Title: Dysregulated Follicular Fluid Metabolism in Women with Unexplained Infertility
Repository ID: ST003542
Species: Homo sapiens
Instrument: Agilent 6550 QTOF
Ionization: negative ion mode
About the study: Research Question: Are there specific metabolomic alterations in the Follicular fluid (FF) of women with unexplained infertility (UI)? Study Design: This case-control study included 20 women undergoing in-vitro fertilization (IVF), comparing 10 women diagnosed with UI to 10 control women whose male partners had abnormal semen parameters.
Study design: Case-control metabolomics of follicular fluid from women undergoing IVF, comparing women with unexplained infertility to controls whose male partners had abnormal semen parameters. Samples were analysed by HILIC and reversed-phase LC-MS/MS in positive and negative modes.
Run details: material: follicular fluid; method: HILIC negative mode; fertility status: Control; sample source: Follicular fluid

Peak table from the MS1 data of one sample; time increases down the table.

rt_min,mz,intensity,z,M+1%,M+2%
6.13,748.008,5.7e2,-,-,-
6.13,712.010,5.7e2,-,-,-
6.13,692.029,5.6e2,-,-,-
6.13,804.020,5.4e2,-,-,-
6.13,888.535,4.9e2,-,-,-
6.17,277.063,1.3e3,-,-,-
6.17,303.913,1.1e3,-,-,-
6.17,188.978,9.9e2,-,-,-
6.17,171.014,9.8e2,-,-,-
6.17,181.066,9.0e2,-,-,-
6.17,345.147,8.9e2,-,-,-
6.17,887.019,8.6e2,1,82,106
6.17,786.028,8.5e2,-,-,-
6.17,915.022,8.4e2,1,78,99
6.17,880.024,7.9e2,-,-,-
6.17,116.992,7.5e2,-,-,-
6.17,947.019,7.4e2,-,-,-
6.17,800.017,7.2e2,-,-,-
6.17,814.021,7.1e2,-,-,-
6.17,914.034,7.1e2,-,-,-
6.17,807.020,7.1e2,-,-,-
6.17,868.036,7.0e2,-,-,-
6.17,971.031,6.9e2,-,-,-
6.17,838.020,6.9e2,-,-,-
6.17,721.011,6.8e2,-,-,-
6.17,924.022,6.7e2,-,-,-
6.17,865.020,6.6e2,-,-,-
6.17,763.025,6.5e2,-,-,-
6.17,898.032,6.5e2,-,-,-
6.17,812.006,6.4e2,-,-,-
6.17,206.891,6.3e2,-,-,-
6.17,765.021,6.2e2,-,-,-
6.17,670.019,5.3e2,-,-,-
6.19,179.049,1.3e3,-,-,-
6.19,937.033,8.6e2,-,-,-
6.19,811.016,8.4e2,-,-,-
6.19,775.021,8.4e2,-,-,-
6.19,867.020,8.3e2,-,-,-
6.19,787.026,8.1e2,1,79,104
6.19,935.036,8.0e2,-,-,-
